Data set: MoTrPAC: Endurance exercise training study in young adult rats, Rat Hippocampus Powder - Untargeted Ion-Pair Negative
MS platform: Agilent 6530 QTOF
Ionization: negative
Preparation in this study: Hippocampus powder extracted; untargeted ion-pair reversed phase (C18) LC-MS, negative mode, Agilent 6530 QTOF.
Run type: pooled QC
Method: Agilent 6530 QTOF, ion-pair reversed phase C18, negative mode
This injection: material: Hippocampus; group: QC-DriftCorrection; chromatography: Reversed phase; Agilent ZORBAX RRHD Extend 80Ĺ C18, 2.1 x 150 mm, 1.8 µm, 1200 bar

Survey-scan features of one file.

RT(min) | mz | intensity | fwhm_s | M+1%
5.56 | 599.995 | 2.2e3 | 4 | -
5.56 | 384.973 | 1.2e3 | 8 | -
5.57 | 465.065 | 5.3e3 | 6 | 22
5.57 | 499.965 | 3.2e3 | 8 | -
5.57 | 696.971 | 1.4e3 | 8 | 54
5.57 | 546.877 | 1.4e3 | 4 | -
5.57 | 483.076 | 1.3e3 | 5 | -
5.59 | 417.948 | 5.5e3 | 11 | 18
5.59 | 449.070 | 4.5e3 | 5 | -
5.59 | 628.883 | 2.9e3 | 9 | -
5.59 | 89.025 | 1.8e3 | 9 | -
5.59 | 728.909 | 1.4e3 | 8 | -
5.59 | 674.885 | 1.2e3 | 5 | -
5.60 | 189.004 | 4.1e3 | 10 | -
5.60 | 117.020 | 2.4e3 | 9 | -
5.60 | 471.052 | 1.7e3 | 5 | -
5.60 | 444.093 | 1.6e3 | 6 | -
5.60 | 419.962 | 1.4e3 | 11 | -
5.62 | 401.953 | 1.8e3 | 14 | -
5.62 | 794.958 | 1.2e3 | 13 | -
5.64 | 630.899 | 3.6e3 | 6 | 23
5.64 | 365.036 | 3.2e3 | 9 | 22
5.64 | 174.013 | 1.8e3 | 7 | -
5.64 | 828.912 | 1.4e3 | 10 | -
5.65 | 596.943 | 4.8e3 | 13 | 32
5.65 | 632.912 | 3.3e3 | 6 | 28
5.65 | 399.938 | 2.7e3 | 20 | 25
5.65 | 174.015 | 1.6e3 | 19 | -
5.65 | 403.969 | 1.6e3 | 10 | -
5.65 | 808.945 | 1.6e3 | 6 | 35
5.65 | 575.971 | 1.6e3 | 7 | -
5.65 | 57.036 | 1.4e3 | 12 | -
5.65 | 826.899 | 1.2e3 | 15 | -
5.67 | 422.927 | 3.4e3 | 19 | -
5.67 | 648.199 | 3.2e3 | 5 | 19
5.67 | 111.009 | 2.3e3 | 8 | -
5.67 | 895.982 | 1.5e3 | 8 | 52
5.67 | 565.034 | 1.4e3 | 7 | -
5.67 | 796.973 | 1.2e3 | 11 | -
5.69 | 351.057 | 3.2e3 | 7 | -
5.69 | 373.039 | 2.9e3 | 10 | -
5.69 | 99.009 | 2.8e3 | 18 | -
5.69 | 59.015 | 2.6e3 | 10 | -
5.69 | 723.975 | 2.1e3 | 9 | 40
5.70 | 115.004 | 4.2e3 | 8 | -
5.70 | 815.039 | 1.8e3 | 6 | -
5.70 | 645.120 | 1.7e3 | 10 | -
5.70 | 141.017 | 1.7e3 | 9 | -
5.70 | 471.105 | 1.5e3 | 13 | -
5.70 | 1109.304 | 1.5e3 | 6 | 52
5.72 | 112.989 | 4.1e3 | 10 | -
5.72 | 738.202 | 2.8e3 | 8 | 28
5.72 | 830.925 | 1.9e3 | 9 | -
5.72 | 919.975 | 1.2e3 | 7 | 49
5.74 | 699.037 | 1.2e3 | 11 | -
5.75 | 381.032 | 2.7e3 | 15 | 25
5.75 | 647.137 | 2.4e3 | 8 | -
5.75 | 516.008 | 2.1e3 | 8 | 34
5.75 | 462.034 | 2.0e3 | 9 | -
5.75 | 496.026 | 1.3e3 | 10 | -
5.77 | 462.031 | 1.9e3 | 9 | 33
5.77 | 607.965 | 1.3e3 | 6 | -
5.79 | 690.024 | 1.4e3 | 9 | 61
5.80 | 532.893 | 1.3e3 | 5 | -
5.82 | 196.028 | 2.0e3 | 6 | -
5.82 | 385.062 | 1.3e3 | 7 | -
5.87 | 535.027 | 2.2e3 | 4 | -
5.87 | 401.057 | 1.8e3 | 8 | -
5.87 | 1023.978 | 1.4e3 | 8 | -
5.89 | 59.014 | 3.8e3 | 5 | -
5.89 | 522.109 | 2.8e3 | 5 | -
5.89 | 1135.334 | 2.0e3 | 6 | 55
5.89 | 966.000 | 1.8e3 | 5 | -
5.89 | 367.051 | 1.7e3 | 10 | -
5.89 | 540.119 | 1.5e3 | 4 | -
5.90 | 87.009 | 4.0e3 | 7 | -
5.90 | 576.131 | 2.7e3 | 3 | -
5.90 | 437.072 | 2.3e3 | 4 | -
5.90 | 383.047 | 1.8e3 | 9 | -
5.90 | 57.035 | 1.8e3 | 9 | -
5.92 | 491.094 | 2.4e3 | 3 | -
5.92 | 419.067 | 1.5e3 | 6 | -
5.94 | 298.024 | 5.2e3 | 5 | -
5.94 | 444.818 | 3.3e3 | 4 | -
5.94 | 504.052 | 3.3e3 | 4 | -
5.94 | 624.008 | 2.9e3 | 3 | 51
5.94 | 800.002 | 2.3e3 | 10 | -
5.94 | 759.724 | 1.9e3 | 6 | -
5.94 | 484.090 | 1.3e3 | 6 | -
5.94 | 1017.963 | 1.2e3 | 4 | -
5.95 | 722.989 | 5.2e3 | 5 | -
5.95 | 888.630 | 4.6e3 | 5 | -
5.95 | 443.812 | 3.6e3 | 5 | -
5.95 | 820.965 | 2.8e3 | 6 | -
5.97 | 684.831 | 3.3e3 | 4 | -
5.97 | 737.742 | 3.3e3 | 4 | -
5.97 | 790.654 | 2.7e3 | 5 | -
5.97 | 608.836 | 1.9e3 | 5 | -
5.97 | 635.771 | 1.6e3 | 6 | -
5.97 | 706.811 | 1.5e3 | 5 | -
5.97 | 709.121 | 1.3e3 | 12 | -
5.99 | 716.139 | 4.7e3 | 5 | -
5.99 | 510.859 | 3.3e3 | 6 | -
5.99 | 330.875 | 1.3e3 | 7 | -
6.00 | 314.905 | 5.6e3 | 11 | -
6.00 | 618.161 | 4.3e3 | 4 | -
6.00 | 388.065 | 2.6e3 | 7 | -
6.00 | 836.097 | 2.0e3 | 4 | -
6.00 | 934.076 | 1.5e3 | 4 | -
6.02 | 428.849 | 3.1e3 | 11 | -
6.02 | 728.794 | 3.0e3 | 5 | -
6.02 | 216.928 | 2.0e3 | 11 | -
6.02 | 956.680 | 1.4e3 | 9 | -
6.04 | 630.818 | 5.4e3 | 8 | -
6.04 | 842.736 | 4.8e3 | 7 | -
6.04 | 544.798 | 1.4e3 | 8 | -
6.05 | 611.144 | 3.9e3 | 16 | 30
6.05 | 962.695 | 1.3e3 | 9 | -
6.07 | 646.785 | 3.7e3 | 7 | -
6.07 | 434.864 | 3.2e3 | 9 | -
6.07 | 864.719 | 2.3e3 | 8 | -
6.07 | 750.777 | 2.1e3 | 9 | -
6.07 | 766.743 | 1.4e3 | 10 | -
6.07 | 848.753 | 1.3e3 | 7 | -
6.07 | 132.900 | 1.2e3 | 15 | -
6.09 | 135.895 | 3.1e3 | 16 | -
6.09 | 548.808 | 2.1e3 | 9 | -
6.09 | 652.800 | 1.8e3 | 10 | -
6.09 | 336.888 | 1.7e3 | 10 | -
6.09 | 137.892 | 1.2e3 | 5 | -
6.12 | 553.140 | 1.7e3 | 6 | 27
6.14 | 957.970 | 4.5e3 | 21 | 23
6.14 | 124.991 | 3.7e3 | 6 | -
6.15 | 956.975 | 2.3e3 | 21 | -
6.15 | 458.009 | 1.3e3 | 16 | -
6.19 | 688.875 | 1.7e3 | 5 | -
6.20 | 476.958 | 4.9e3 | 6 | -
6.20 | 357.000 | 3.7e3 | 9 | -
6.20 | 574.936 | 3.1e3 | 7 | -
6.20 | 590.901 | 1.5e3 | 5 | -
6.20 | 1012.983 | 1.4e3 | 12 | -
6.22 | 758.970 | 4.4e3 | 7 | 16
6.22 | 736.988 | 3.4e3 | 8 | 28
6.22 | 596.918 | 2.7e3 | 7 | -
6.22 | 694.893 | 2.6e3 | 8 | -
6.22 | 378.981 | 2.3e3 | 9 | -
6.22 | 899.040 | 2.2e3 | 13 | 28
6.22 | 752.954 | 1.8e3 | 13 | -
6.22 | 814.855 | 1.7e3 | 7 | -
6.22 | 485.102 | 1.6e3 | 3 | -
6.22 | 872.914 | 1.5e3 | 12 | -
6.22 | 716.875 | 1.4e3 | 9 | -
6.22 | 710.862 | 1.3e3 | 8 | -
6.24 | 856.946 | 3.4e3 | 8 | 19
6.24 | 153.869 | 2.3e3 | 11 | -
6.24 | 1019.001 | 2.2e3 | 12 | 40
6.24 | 970.888 | 2.2e3 | 7 | -
6.24 | 850.929 | 2.1e3 | 7 | -
6.24 | 976.906 | 2.0e3 | 9 | -
6.24 | 660.993 | 1.9e3 | 14 | -
6.24 | 1138.958 | 1.7e3 | 5 | -
6.24 | 774.939 | 1.7e3 | 13 | -
6.24 | 456.011 | 1.7e3 | 6 | -
6.24 | 1132.942 | 1.6e3 | 12 | -
6.25 | 921.022 | 3.9e3 | 12 | 23
6.25 | 779.081 | 3.1e3 | 6 | -
6.25 | 399.948 | 1.7e3 | 11 | -
6.25 | 70.947 | 1.6e3 | 11 | -
6.25 | 1181.050 | 1.6e3 | 10 | 35
6.25 | 878.930 | 1.5e3 | 13 | -
6.25 | 915.006 | 1.5e3 | 9 | -
6.25 | 1040.979 | 1.5e3 | 12 | -
6.25 | 1034.966 | 1.4e3 | 12 | 35
6.25 | 155.866 | 1.4e3 | 19 | -
6.25 | 654.979 | 1.3e3 | 13 | -
6.27 | 1083.075 | 2.5e3 | 7 | 30
6.27 | 640.013 | 1.3e3 | 11 | -
6.29 | 1061.093 | 4.5e3 | 8 | 34
6.29 | 823.045 | 1.7e3 | 8 | -
6.29 | 817.034 | 1.4e3 | 7 | -
6.32 | 358.949 | 1.8e3 | 12 | -
6.34 | 477.032 | 1.5e3 | 10 | -
6.34 | 197.808 | 1.2e3 | 8 | -
6.35 | 936.990 | 1.3e3 | 11 | -
6.40 | 1011.030 | 2.0e3 | 14 | 36
6.40 | 243.968 | 1.9e3 | 8 | -
6.49 | 489.042 | 2.4e3 | 7 | -
6.49 | 406.318 | 2.0e3 | 8 | 33
6.50 | 389.037 | 1.9e3 | 9 | -
6.52 | 419.048 | 3.8e3 | 6 | 25
6.52 | 307.035 | 2.3e3 | 8 | -
6.54 | 531.062 | 2.0e3 | 6 | -
6.54 | 425.066 | 1.8e3 | 6 | -
6.54 | 341.025 | 1.8e3 | 10 | -
6.54 | 346.989 | 1.6e3 | 7 | -
6.54 | 471.041 | 1.2e3 | 8 | -
6.54 | 313.052 | 1.2e3 | 7 | -
6.55 | 549.061 | 1.6e3 | 10 | -
6.55 | 453.038 | 1.5e3 | 5 | -
6.55 | 426.993 | 1.5e3 | 10 | -
